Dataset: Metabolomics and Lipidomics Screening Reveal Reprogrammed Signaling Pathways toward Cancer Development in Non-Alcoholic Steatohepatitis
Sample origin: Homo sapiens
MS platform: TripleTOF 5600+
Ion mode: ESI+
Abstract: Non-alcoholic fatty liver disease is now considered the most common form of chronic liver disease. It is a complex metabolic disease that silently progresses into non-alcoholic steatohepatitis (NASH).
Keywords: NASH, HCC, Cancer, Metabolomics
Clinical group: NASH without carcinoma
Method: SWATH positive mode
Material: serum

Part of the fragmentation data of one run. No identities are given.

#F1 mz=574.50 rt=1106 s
104.106, 10 / 133.086, 11 / 184.073, 15 / 227.200, 23 / 489.322, 60 / 490.332, 13 / 495.388, 31 / 496.393, 10 / 501.235, 17 / 512.416, 90 / 513.421, 30 / 539.373, 13 / 555.366, 12 / 556.418, 31 / 559.474, 13 / 560.316, 82 / 561.314, 32 / 561.489, 10 / 562.324, 17 / 563.200, 31 / 563.329, 15 / 564.222, 10 / 564.434, 20 / 565.207, 11 / 565.350, 10 / 567.360, 10 / 571.338, 52 / 572.368, 100

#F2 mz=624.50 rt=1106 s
227.200, 38 / 355.071, 64 / 356.072, 26 / 533.344, 76 / 534.346, 28 / 556.440, 75 / 557.448, 21 / 584.410, 19 / 600.439, 27 / 603.405, 23 / 605.393, 30 / 607.231, 100 / 608.236, 29 / 609.226, 28 / 610.186, 100 / 610.329, 33 / 611.181, 62 / 611.335, 23 / 612.180, 62 / 615.434, 31 / 616.181, 30 / 617.456, 27 / 619.351, 19 / 620.436, 87 / 621.366, 82 / 621.447, 32 / 622.384, 28 / 622.444, 37

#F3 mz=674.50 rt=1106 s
133.083, 5 / 184.072, 8 / 227.198, 3 / 277.217, 4 / 341.020, 4 / 429.088, 5 / 430.089, 4 / 533.340, 4 / 577.368, 7 / 600.468, 4 / 616.188, 3 / 647.431, 14 / 648.447, 6 / 651.252, 19 / 651.379, 3 / 652.257, 5 / 653.265, 7 / 660.457, 3 / 664.462, 100 / 665.372, 7 / 665.461, 45 / 666.387, 7 / 666.464, 11 / 667.377, 5 / 667.465, 5 / 670.437, 3 / 671.458, 5 / 672.471, 3

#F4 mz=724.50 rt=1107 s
133.084, 3 / 184.072, 11 / 277.213, 3 / 579.337, 2 / 580.336, 2 / 691.459, 12 / 692.471, 4 / 693.459, 3 / 701.558, 3 / 702.564, 2 / 706.429, 2 / 708.490, 100 / 709.404, 7 / 709.492, 39 / 710.401, 2 / 710.490, 13 / 711.388, 3 / 711.484, 6 / 713.430, 7 / 715.472, 3 / 716.453, 2 / 717.551, 4 / 718.503, 3 / 720.535, 3 / 722.469, 3

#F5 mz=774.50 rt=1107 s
184.073, 50 / 185.075, 3 / 735.491, 5 / 737.474, 3 / 752.516, 47 / 753.421, 6 / 753.518, 19 / 754.453, 2 / 754.510, 6 / 755.472, 2 / 756.559, 3 / 758.223, 6 / 758.304, 2 / 758.565, 100 / 759.566, 53 / 760.575, 30 / 761.198, 3 / 761.424, 2 / 761.587, 10 / 762.403, 2 / 762.589, 2 / 765.577, 2 / 766.569, 3 / 768.572, 3

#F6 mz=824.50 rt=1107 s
184.072, 43 / 470.568, 9 / 566.495, 9 / 761.434, 12 / 795.489, 9 / 801.479, 9 / 802.546, 14 / 804.560, 23 / 806.575, 18 / 808.582, 62 / 809.591, 17 / 810.387, 14 / 810.593, 55 / 811.614, 44 / 812.527, 11 / 812.609, 20 / 813.522, 12 / 815.476, 10 / 815.572, 9 / 816.542, 11 / 817.474, 100 / 818.479, 42 / 818.624, 16 / 818.936, 14 / 819.461, 18 / 820.517, 32 / 821.536, 33 / 822.535, 95

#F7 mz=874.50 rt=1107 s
560.305, 25 / 563.212, 28 / 607.220, 25 / 620.433, 30 / 662.445, 31 / 676.397, 52 / 708.344, 28 / 796.508, 45 / 797.530, 32 / 850.453, 27 / 850.651, 31 / 852.966, 35 / 853.461, 70 / 854.527, 65 / 856.518, 70 / 857.299, 31 / 857.572, 27 / 858.552, 24 / 860.540, 41 / 861.465, 24 / 861.513, 100 / 862.488, 55 / 863.563, 30 / 864.555, 43 / 865.448, 27 / 867.027, 39 / 867.302, 27 / 870.390, 27

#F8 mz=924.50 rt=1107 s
553.229, 36 / 692.380, 79 / 694.349, 36 / 788.268, 52 / 796.322, 38 / 812.322, 36 / 826.268, 44 / 830.268, 52 / 842.234, 39 / 868.216, 35 / 900.599, 41 / 901.316, 86 / 905.349, 36 / 905.444, 36 / 905.517, 69 / 906.267, 100 / 906.502, 64 / 907.257, 41 / 910.233, 46 / 910.615, 39 / 911.503, 39 / 912.382, 51 / 913.022, 36 / 916.578, 36 / 918.634, 44 / 919.600, 41 / 920.517, 70 / 922.016, 49

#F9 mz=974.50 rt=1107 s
112.894, 37 / 468.565, 35 / 472.563, 38 / 518.297, 57 / 546.510, 40 / 548.310, 48 / 561.305, 41 / 562.482, 39 / 608.237, 40 / 708.351, 34 / 710.341, 46 / 756.316, 53 / 882.238, 45 / 900.195, 75 / 902.194, 52 / 904.210, 52 / 912.209, 42 / 914.180, 39 / 952.462, 66 / 957.990, 47 / 958.108, 53 / 960.140, 47 / 962.158, 100 / 962.530, 73 / 962.610, 74 / 964.367, 53 / 969.531, 47 / 972.572, 34

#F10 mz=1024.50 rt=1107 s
518.304, 31 / 548.317, 28 / 549.330, 37 / 560.310, 60 / 565.218, 28 / 720.404, 29 / 856.274, 32 / 974.146, 44 / 1001.164, 45 / 1001.555, 45 / 1005.370, 40 / 1006.399, 25 / 1008.641, 57 / 1009.367, 38 / 1010.403, 45 / 1011.478, 75 / 1011.664, 45 / 1012.312, 25 / 1012.474, 53 / 1013.487, 43 / 1014.434, 25 / 1014.470, 25 / 1017.193, 40 / 1017.603, 25 / 1017.716, 30 / 1019.568, 100 / 1020.452, 45 / 1022.555, 45

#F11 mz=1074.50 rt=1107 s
544.312, 41 / 548.318, 27 / 560.301, 41 / 564.225, 41 / 944.164, 32 / 1051.361, 97 / 1052.348, 44 / 1052.687, 31 / 1053.512, 72 / 1054.154, 31 / 1054.942, 28 / 1056.833, 47 / 1058.285, 56 / 1059.930, 31 / 1060.537, 100 / 1061.503, 47 / 1061.687, 75 / 1062.399, 28 / 1062.515, 31 / 1062.668, 38 / 1062.944, 50 / 1063.598, 31 / 1064.846, 25 / 1065.694, 25 / 1067.465, 31 / 1068.493, 35 / 1070.180, 25 / 1072.565, 94

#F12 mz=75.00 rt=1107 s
51.024, 2 / 53.003, 14 / 54.005, 5 / 57.034, 3 / 57.064, 3 / 59.050, 100 / 60.049, 7 / 60.079, 9 / 61.036, 14 / 65.038, 3 / 68.831, 7 / 69.045, 19 / 70.065, 7 / 72.043, 3

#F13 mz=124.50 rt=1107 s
57.071, 7 / 58.065, 85 / 59.049, 54 / 59.072, 18 / 60.051, 8 / 61.063, 6 / 65.040, 16 / 67.052, 7 / 70.067, 5 / 72.082, 7 / 73.064, 15 / 77.039, 9 / 79.058, 6 / 91.054, 7 / 93.035, 9 / 95.044, 6 / 100.115, 5 / 103.956, 5 / 105.071, 5 / 107.081, 5 / 108.084, 8 / 109.080, 9 / 114.091, 10 / 118.086, 100 / 119.085, 14 / 120.083, 9 / 121.029, 15 / 122.096, 11

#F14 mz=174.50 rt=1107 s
91.053, 13 / 103.053, 10 / 107.047, 18 / 115.053, 16 / 117.060, 12 / 121.027, 10 / 128.062, 10 / 129.070, 12 / 131.050, 11 / 132.079, 11 / 133.064, 17 / 134.088, 10 / 135.043, 36 / 146.062, 10 / 149.019, 42 / 150.027, 20 / 151.110, 28 / 153.148, 12 / 156.082, 12 / 158.098, 33 / 158.153, 100 / 159.068, 15 / 162.114, 33 / 163.125, 20 / 168.073, 14 / 170.098, 14 / 171.093, 13 / 172.092, 18

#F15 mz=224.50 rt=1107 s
57.069, 22 / 73.064, 17 / 77.036, 21 / 81.068, 15 / 89.057, 15 / 91.053, 23 / 93.069, 21 / 95.084, 18 / 107.075, 15 / 119.086, 16 / 129.069, 15 / 149.022, 100 / 150.032, 15 / 159.064, 35 / 165.055, 40 / 177.052, 26 / 177.126, 17 / 179.105, 17 / 180.168, 14 / 183.095, 25 / 195.112, 17 / 205.156, 51 / 206.165, 16 / 207.169, 15 / 217.106, 27 / 219.172, 18 / 220.179, 21 / 222.113, 16

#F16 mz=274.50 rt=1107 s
57.070, 5 / 89.060, 2 / 95.084, 2 / 107.068, 2 / 121.029, 4 / 133.090, 3 / 149.024, 100 / 150.028, 8 / 151.104, 2 / 161.095, 3 / 201.052, 3 / 203.104, 3 / 205.088, 7 / 221.121, 3 / 229.215, 2 / 239.164, 3 / 247.227, 5 / 251.163, 2 / 253.217, 3 / 256.300, 13 / 257.195, 2 / 257.311, 3 / 261.238, 2 / 270.280, 2 / 270.319, 8

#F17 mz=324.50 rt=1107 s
57.070, 13 / 71.086, 14 / 81.070, 9 / 89.060, 38 / 91.055, 13 / 107.083, 9 / 111.117, 9 / 112.895, 19 / 114.895, 10 / 133.085, 28 / 147.080, 51 / 151.098, 41 / 163.076, 19 / 175.147, 9 / 195.116, 15 / 223.097, 9 / 255.124, 11 / 285.209, 14 / 291.255, 100 / 292.257, 26 / 301.141, 13 / 304.304, 59 / 305.307, 18 / 307.250, 9 / 312.324, 11 / 313.234, 21 / 314.349, 12 / 317.118, 13

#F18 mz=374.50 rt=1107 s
57.069, 6 / 71.085, 7 / 85.101, 7 / 89.060, 21 / 133.087, 31 / 149.024, 13 / 151.096, 5 / 163.077, 15 / 177.112, 13 / 195.124, 22 / 229.221, 7 / 239.150, 14 / 315.235, 6 / 321.250, 7 / 335.283, 100 / 336.285, 26 / 337.288, 7 / 351.283, 8 / 352.311, 9 / 355.068, 7 / 355.229, 9 / 356.349, 8 / 357.264, 10 / 358.270, 5 / 365.136, 5 / 365.285, 8 / 366.303, 6 / 371.115, 7

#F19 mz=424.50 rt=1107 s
89.059, 14 / 133.086, 22 / 161.134, 8 / 177.112, 11 / 201.047, 8 / 221.152, 12 / 229.215, 10 / 277.217, 7 / 283.178, 11 / 353.244, 8 / 357.281, 16 / 375.292, 17 / 389.285, 7 / 393.305, 14 / 400.344, 20 / 401.188, 13 / 401.288, 18 / 401.340, 10 / 402.279, 13 / 407.332, 15 / 408.286, 12 / 409.195, 10 / 410.300, 11 / 411.310, 14 / 412.308, 10 / 417.262, 100 / 418.266, 31 / 419.260, 21

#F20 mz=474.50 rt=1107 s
89.061, 17 / 104.108, 20 / 133.088, 24 / 147.066, 15 / 184.075, 45 / 227.198, 14 / 293.248, 13 / 341.022, 32 / 342.019, 13 / 363.309, 13 / 429.091, 17 / 429.328, 13 / 444.310, 11 / 445.121, 26 / 446.128, 11 / 450.354, 13 / 451.361, 43 / 452.354, 14 / 459.300, 12 / 461.289, 100 / 462.296, 26 / 463.292, 25 / 463.343, 15 / 464.288, 23 / 467.210, 11 / 467.353, 49 / 468.376, 36 / 469.372, 14

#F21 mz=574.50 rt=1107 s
133.087, 11 / 184.074, 13 / 227.201, 20 / 489.319, 57 / 490.320, 22 / 495.392, 30 / 496.400, 13 / 501.243, 7 / 512.418, 100 / 513.421, 35 / 514.423, 7 / 517.384, 7 / 539.389, 12 / 554.374, 8 / 555.365, 8 / 556.426, 22 / 557.451, 16 / 559.483, 11 / 560.314, 41 / 561.323, 26 / 562.316, 10 / 563.205, 17 / 563.341, 10 / 564.441, 13 / 565.348, 9 / 567.354, 8 / 571.342, 37 / 572.374, 74

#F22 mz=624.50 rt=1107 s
221.081, 14 / 227.199, 29 / 355.067, 48 / 356.069, 16 / 533.342, 67 / 534.344, 16 / 539.413, 14 / 556.443, 71 / 557.439, 22 / 583.416, 13 / 600.447, 18 / 603.402, 15 / 604.405, 14 / 607.227, 63 / 608.234, 20 / 609.237, 23 / 610.186, 74 / 610.324, 20 / 611.186, 42 / 612.184, 29 / 615.440, 21 / 616.180, 21 / 616.450, 16 / 619.459, 14 / 620.440, 100 / 621.364, 69 / 621.438, 25 / 622.436, 37

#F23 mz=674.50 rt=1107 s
133.085, 4 / 177.111, 4 / 184.071, 7 / 277.214, 6 / 355.072, 5 / 429.095, 5 / 430.099, 3 / 431.091, 3 / 534.345, 3 / 535.311, 4 / 560.325, 3 / 577.367, 14 / 578.377, 4 / 600.467, 8 / 601.482, 4 / 647.428, 16 / 648.439, 6 / 651.248, 16 / 652.252, 7 / 653.258, 4 / 659.303, 3 / 661.393, 4 / 663.423, 4 / 664.464, 100 / 665.465, 53 / 666.393, 7 / 666.464, 10 / 671.459, 4

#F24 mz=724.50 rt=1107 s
133.085, 3 / 177.113, 3 / 184.074, 13 / 277.214, 4 / 560.315, 3 / 621.399, 4 / 691.457, 13 / 692.461, 7 / 701.561, 5 / 705.599, 2 / 706.153, 2 / 707.454, 2 / 708.492, 100 / 709.417, 7 / 709.494, 51 / 710.428, 4 / 710.492, 13 / 711.478, 4 / 713.446, 3 / 714.462, 2 / 715.479, 3 / 717.556, 3 / 718.565, 3 / 720.392, 2 / 720.539, 3 / 721.407, 3 / 721.527, 2 / 722.431, 2

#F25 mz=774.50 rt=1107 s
184.075, 47 / 185.077, 3 / 496.337, 3 / 735.493, 5 / 737.465, 5 / 752.523, 51 / 753.439, 3 / 753.520, 24 / 754.450, 2 / 754.521, 5 / 755.464, 3 / 755.528, 3 / 756.538, 4 / 758.228, 5 / 758.575, 100 / 759.224, 3 / 759.577, 54 / 760.219, 3 / 760.583, 36 / 761.219, 3 / 761.593, 13 / 762.593, 4 / 766.581, 5 / 767.527, 2 / 768.572, 5 / 770.521, 3 / 770.600, 3 / 772.587, 2

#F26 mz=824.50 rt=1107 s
184.075, 38 / 560.315, 16 / 761.466, 12 / 763.489, 12 / 800.597, 13 / 804.559, 18 / 804.604, 12 / 806.575, 38 / 807.589, 14 / 808.582, 78 / 809.589, 28 / 810.599, 70 / 811.528, 13 / 811.602, 43 / 812.568, 15 / 812.653, 19 / 814.555, 14 / 815.376, 14 / 815.548, 12 / 816.565, 10 / 816.617, 11 / 817.477, 100 / 818.476, 43 / 818.615, 22 / 819.467, 19 / 820.529, 53 / 821.539, 17 / 822.546, 70

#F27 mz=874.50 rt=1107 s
532.533, 17 / 602.467, 39 / 671.441, 17 / 678.417, 22 / 724.468, 27 / 796.513, 21 / 851.566, 29 / 852.495, 38 / 854.555, 25 / 856.400, 20 / 856.544, 26 / 857.474, 17 / 859.477, 22 / 860.496, 17 / 860.609, 33 / 861.500, 100 / 861.593, 21 / 862.507, 48 / 863.510, 57 / 864.607, 20 / 865.408, 17 / 865.495, 20 / 867.464, 20 / 867.597, 19 / 869.519, 22 / 870.517, 22 / 871.471, 33 / 872.017, 22

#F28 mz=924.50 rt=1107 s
548.321, 69 / 560.305, 67 / 662.417, 58 / 692.365, 72 / 694.361, 69 / 814.256, 77 / 830.274, 78 / 852.379, 59 / 868.252, 60 / 870.258, 60 / 902.365, 54 / 903.520, 54 / 905.531, 99 / 906.239, 65 / 908.260, 82 / 909.310, 75 / 909.454, 65 / 909.553, 68 / 910.481, 96 / 910.595, 62 / 912.503, 61 / 916.346, 61 / 918.575, 100 / 919.619, 69 / 920.506, 86 / 921.538, 93 / 922.023, 96 / 922.563, 55

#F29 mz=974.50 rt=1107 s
114.888, 53 / 470.559, 56 / 542.515, 46 / 548.318, 52 / 560.313, 100 / 561.314, 41 / 562.305, 65 / 602.475, 39 / 607.228, 43 / 694.374, 62 / 830.268, 50 / 846.214, 50 / 898.179, 59 / 902.192, 63 / 916.169, 83 / 951.470, 61 / 953.414, 46 / 954.453, 50 / 957.523, 46 / 958.200, 46 / 960.513, 76 / 963.615, 76 / 964.636, 76 / 965.518, 58 / 966.141, 58 / 967.234, 46 / 967.498, 42 / 970.113, 46

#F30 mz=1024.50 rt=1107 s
548.317, 80 / 561.324, 68 / 610.333, 43 / 940.139, 44 / 942.184, 66 / 996.118, 54 / 1002.511, 45 / 1004.045, 45 / 1006.669, 45 / 1007.460, 63 / 1008.686, 45 / 1008.991, 54 / 1009.341, 81 / 1010.472, 36 / 1010.659, 100 / 1011.469, 45 / 1011.496, 55 / 1011.604, 63 / 1012.430, 55 / 1013.248, 36 / 1014.049, 36 / 1017.550, 36 / 1018.235, 36 / 1018.352, 45 / 1018.488, 36 / 1020.309, 36 / 1020.823, 69 / 1021.638, 41

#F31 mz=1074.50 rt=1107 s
112.893, 34 / 534.297, 29 / 560.333, 86 / 754.334, 31 / 788.305, 31 / 797.507, 32 / 940.277, 34 / 958.168, 65 / 960.158, 52 / 968.170, 78 / 1038.069, 36 / 1052.634, 81 / 1056.683, 45 / 1057.469, 36 / 1057.582, 41 / 1057.928, 45 / 1058.093, 36 / 1060.543, 100 / 1061.643, 36 / 1065.521, 64 / 1069.415, 82 / 1069.549, 27 / 1070.708, 46 / 1071.175, 27 / 1071.462, 27 / 1071.619, 27 / 1072.591, 97 / 1072.863, 37

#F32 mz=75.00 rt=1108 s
51.021, 4 / 53.003, 11 / 53.037, 8 / 55.049, 8 / 56.050, 3 / 57.056, 2 / 59.049, 100 / 60.051, 2 / 60.080, 8 / 61.030, 11 / 65.038, 4 / 67.054, 5 / 69.043, 16

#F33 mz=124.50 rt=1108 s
58.065, 72 / 59.049, 42 / 59.072, 13 / 62.929, 5 / 65.038, 29 / 66.040, 5 / 70.065, 6 / 72.081, 12 / 73.066, 12 / 78.029, 7 / 79.055, 9 / 86.058, 5 / 89.056, 5 / 91.056, 10 / 93.034, 6 / 93.064, 6 / 106.066, 10 / 107.075, 9 / 109.007, 5 / 109.075, 5 / 113.104, 5 / 114.090, 5 / 117.062, 6 / 118.085, 100 / 119.088, 18 / 121.029, 12 / 121.100, 6 / 122.093, 21

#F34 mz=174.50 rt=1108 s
57.070, 9 / 59.050, 9 / 73.063, 10 / 84.079, 9 / 91.055, 10 / 102.088, 16 / 105.029, 12 / 117.056, 10 / 118.084, 14 / 121.029, 10 / 130.072, 9 / 133.062, 10 / 133.077, 13 / 135.047, 27 / 135.096, 15 / 141.086, 11 / 149.022, 79 / 150.025, 9 / 150.107, 14 / 151.106, 10 / 153.128, 13 / 158.098, 24 / 158.152, 100 / 159.068, 13 / 159.155, 17 / 162.115, 20 / 163.073, 9 / 170.093, 20

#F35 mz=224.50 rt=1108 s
57.071, 23 / 67.056, 22 / 69.071, 22 / 73.066, 32 / 77.040, 48 / 79.055, 31 / 81.070, 29 / 91.054, 45 / 93.070, 35 / 95.086, 18 / 105.073, 18 / 117.071, 19 / 129.072, 23 / 145.104, 21 / 149.025, 100 / 159.067, 55 / 163.074, 20 / 165.057, 23 / 177.057, 22 / 177.127, 28 / 205.161, 71 / 206.164, 35 / 207.161, 26 / 210.107, 28 / 211.098, 20 / 217.109, 17 / 219.179, 21 / 222.136, 24

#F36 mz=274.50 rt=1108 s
57.069, 6 / 81.068, 2 / 89.059, 2 / 107.073, 2 / 121.029, 3 / 133.089, 3 / 149.024, 100 / 150.028, 8 / 151.100, 2 / 179.106, 2 / 201.046, 3 / 205.089, 7 / 221.119, 4 / 247.229, 4 / 253.219, 3 / 256.304, 10 / 269.214, 3 / 270.276, 3 / 270.319, 7

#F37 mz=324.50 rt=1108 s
57.069, 9 / 71.085, 12 / 89.059, 27 / 91.054, 8 / 112.895, 16 / 133.087, 22 / 147.080, 48 / 151.096, 43 / 163.076, 10 / 212.239, 7 / 221.165, 10 / 255.122, 10 / 263.232, 7 / 279.220, 7 / 283.179, 8 / 291.255, 100 / 292.254, 23 / 297.148, 8 / 301.146, 11 / 304.302, 47 / 305.247, 8 / 305.304, 10 / 309.160, 8 / 313.236, 27 / 314.229, 7 / 316.287, 7 / 317.114, 13 / 318.291, 8

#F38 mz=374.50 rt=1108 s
71.085, 7 / 85.099, 7 / 89.059, 23 / 133.086, 32 / 149.023, 18 / 151.096, 8 / 163.075, 12 / 177.111, 14 / 195.122, 23 / 199.070, 8 / 229.217, 7 / 239.147, 14 / 293.228, 8 / 315.220, 6 / 335.279, 100 / 336.283, 27 / 337.295, 6 / 352.299, 9 / 353.309, 8 / 355.077, 9 / 355.226, 9 / 356.351, 7 / 357.266, 13 / 361.248, 7 / 365.141, 8 / 365.209, 7 / 366.294, 7 / 371.255, 9

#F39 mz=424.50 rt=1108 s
89.059, 12 / 133.085, 23 / 161.136, 8 / 177.115, 11 / 185.116, 11 / 221.152, 10 / 319.281, 9 / 357.278, 13 / 375.290, 13 / 391.279, 13 / 393.301, 17 / 400.346, 43 / 401.191, 14 / 401.303, 24 / 401.346, 14 / 403.240, 10 / 405.264, 9 / 407.273, 8 / 408.295, 9 / 409.287, 15 / 410.314, 11 / 411.305, 19 / 412.342, 10 / 417.263, 100 / 418.265, 49 / 419.221, 8 / 419.269, 11 / 421.277, 9

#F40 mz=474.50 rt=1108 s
133.086, 11 / 147.067, 9 / 184.074, 23 / 341.021, 17 / 363.310, 10 / 369.127, 10 / 401.293, 10 / 417.302, 11 / 429.087, 10 / 430.092, 9 / 435.316, 11 / 445.121, 25 / 445.344, 12 / 446.123, 11 / 447.123, 9 / 450.359, 20 / 451.363, 39 / 452.371, 10 / 459.310, 12 / 461.291, 100 / 462.294, 24 / 463.313, 28 / 464.289, 18 / 465.274, 11 / 465.359, 9 / 466.331, 8 / 467.358, 52 / 468.389, 39

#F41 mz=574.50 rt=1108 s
133.087, 10 / 184.074, 14 / 227.201, 22 / 489.320, 43 / 490.322, 11 / 495.390, 35 / 496.398, 14 / 501.237, 10 / 512.419, 100 / 513.419, 33 / 539.385, 15 / 551.332, 8 / 554.363, 8 / 555.366, 18 / 556.433, 48 / 557.448, 14 / 559.476, 20 / 560.312, 55 / 561.318, 27 / 562.316, 14 / 563.204, 16 / 563.323, 9 / 564.208, 7 / 564.439, 17 / 565.357, 14 / 565.431, 10 / 571.344, 48 / 572.369, 75

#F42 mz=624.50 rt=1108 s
227.199, 20 / 355.068, 36 / 533.342, 60 / 534.346, 17 / 539.415, 18 / 556.442, 66 / 557.433, 26 / 600.446, 13 / 601.429, 11 / 603.408, 21 / 604.405, 12 / 607.229, 53 / 608.236, 14 / 609.221, 13 / 610.182, 62 / 610.328, 12 / 611.182, 36 / 611.337, 12 / 612.181, 39 / 613.324, 13 / 615.429, 20 / 616.181, 18 / 616.450, 20 / 617.466, 11 / 620.436, 100 / 621.354, 31 / 621.440, 52 / 622.436, 55

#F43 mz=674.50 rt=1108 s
133.082, 5 / 177.110, 4 / 184.073, 7 / 277.213, 7 / 429.092, 5 / 535.314, 4 / 577.367, 12 / 600.466, 7 / 601.470, 3 / 616.177, 3 / 647.433, 18 / 648.440, 6 / 651.263, 18 / 651.385, 5 / 652.252, 4 / 653.246, 5 / 655.271, 4 / 656.292, 3 / 657.431, 3 / 660.410, 3 / 663.313, 3 / 664.464, 100 / 665.391, 7 / 665.469, 46 / 666.395, 7 / 666.466, 10 / 667.398, 3 / 671.452, 6

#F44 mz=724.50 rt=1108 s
133.087, 4 / 177.116, 4 / 184.076, 16 / 277.221, 6 / 548.315, 2 / 560.311, 2 / 621.389, 4 / 644.507, 2 / 691.341, 3 / 691.467, 12 / 692.467, 6 / 701.569, 4 / 706.409, 3 / 708.492, 100 / 709.402, 5 / 709.497, 53 / 710.419, 4 / 710.488, 13 / 711.511, 8 / 712.416, 2 / 713.443, 4 / 713.489, 2 / 715.457, 3 / 715.526, 4 / 716.468, 2 / 717.561, 7 / 718.556, 6 / 719.404, 2

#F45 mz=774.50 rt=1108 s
133.086, 2 / 184.074, 48 / 185.076, 4 / 735.492, 4 / 737.452, 4 / 738.467, 2 / 751.466, 3 / 752.517, 39 / 753.522, 19 / 754.512, 8 / 755.519, 3 / 757.304, 2 / 758.218, 2 / 758.242, 3 / 758.574, 100 / 759.217, 2 / 759.580, 52 / 760.213, 2 / 760.590, 33 / 761.594, 12 / 762.592, 4 / 763.598, 2 / 766.570, 4 / 767.588, 3 / 768.587, 3 / 770.512, 3

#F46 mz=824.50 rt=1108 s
184.075, 49 / 636.529, 17 / 761.456, 13 / 800.536, 14 / 801.484, 30 / 804.543, 21 / 806.573, 35 / 807.557, 21 / 808.446, 18 / 808.582, 75 / 809.584, 43 / 810.603, 55 / 811.613, 62 / 812.588, 17 / 812.656, 24 / 815.466, 14 / 816.301, 15 / 816.565, 14 / 817.474, 100 / 817.548, 20 / 818.469, 53 / 818.600, 17 / 819.461, 21 / 819.630, 19 / 820.537, 45 / 820.631, 15 / 821.535, 23 / 822.552, 68

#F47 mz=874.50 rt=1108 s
112.896, 18 / 542.507, 18 / 664.470, 20 / 672.442, 22 / 678.385, 16 / 708.501, 16 / 851.487, 50 / 852.292, 20 / 855.408, 22 / 855.545, 17 / 856.567, 76 / 858.575, 22 / 859.605, 17 / 860.476, 30 / 861.484, 100 / 861.601, 20 / 862.460, 22 / 862.525, 45 / 862.655, 20 / 863.461, 19 / 863.664, 17 / 865.433, 22 / 866.081, 17 / 866.455, 17 / 866.544, 25 / 870.605, 24 / 871.459, 26 / 872.507, 46

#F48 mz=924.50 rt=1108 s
563.210, 42 / 662.439, 57 / 664.417, 43 / 674.408, 46 / 680.376, 58 / 694.394, 53 / 696.365, 41 / 746.319, 45 / 752.334, 51 / 754.341, 64 / 766.320, 43 / 768.299, 61 / 792.323, 78 / 796.522, 44 / 828.283, 96 / 833.315, 44 / 872.274, 78 / 888.194, 62 / 901.402, 66 / 905.518, 100 / 906.519, 80 / 907.408, 83 / 908.265, 73 / 909.481, 53 / 914.184, 47 / 916.517, 47 / 920.592, 60 / 921.480, 40

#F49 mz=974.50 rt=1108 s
470.563, 63 / 548.307, 81 / 560.313, 62 / 607.221, 48 / 678.403, 76 / 694.406, 66 / 696.381, 45 / 706.386, 46 / 766.308, 48 / 796.526, 61 / 898.179, 52 / 900.198, 52 / 904.217, 52 / 916.164, 72 / 952.649, 100 / 954.616, 43 / 955.486, 46 / 956.923, 86 / 963.456, 47 / 963.649, 40 / 964.167, 40 / 964.254, 40 / 964.367, 47 / 964.618, 54 / 968.445, 53 / 970.131, 51 / 972.584, 60 / 972.873, 40

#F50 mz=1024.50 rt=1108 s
532.371, 34 / 534.280, 35 / 560.303, 25 / 563.205, 24 / 796.518, 23 / 932.219, 30 / 970.144, 34 / 972.085, 39 / 1001.687, 24 / 1002.602, 47 / 1003.991, 37 / 1004.018, 52 / 1004.410, 58 / 1005.535, 32 / 1006.297, 31 / 1008.135, 42 / 1008.507, 26 / 1008.715, 31 / 1010.261, 29 / 1010.512, 58 / 1010.730, 47 / 1011.479, 100 / 1013.073, 58 / 1015.344, 37 / 1015.542, 26 / 1015.929, 26 / 1016.105, 31 / 1019.574, 42

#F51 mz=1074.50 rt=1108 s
548.320, 52 / 560.311, 38 / 678.398, 32 / 796.566, 43 / 966.413, 25 / 992.142, 57 / 1037.031, 26 / 1050.743, 43 / 1051.562, 53 / 1051.727, 33 / 1052.542, 26 / 1054.321, 26 / 1055.715, 33 / 1057.101, 46 / 1057.737, 33 / 1058.454, 53 / 1058.617, 33 / 1061.536, 53 / 1062.296, 59 / 1062.687, 40 / 1064.903, 26 / 1065.852, 100 / 1066.406, 26 / 1067.476, 26 / 1069.387, 26 / 1070.570, 27 / 1071.614, 33 / 1072.446, 27
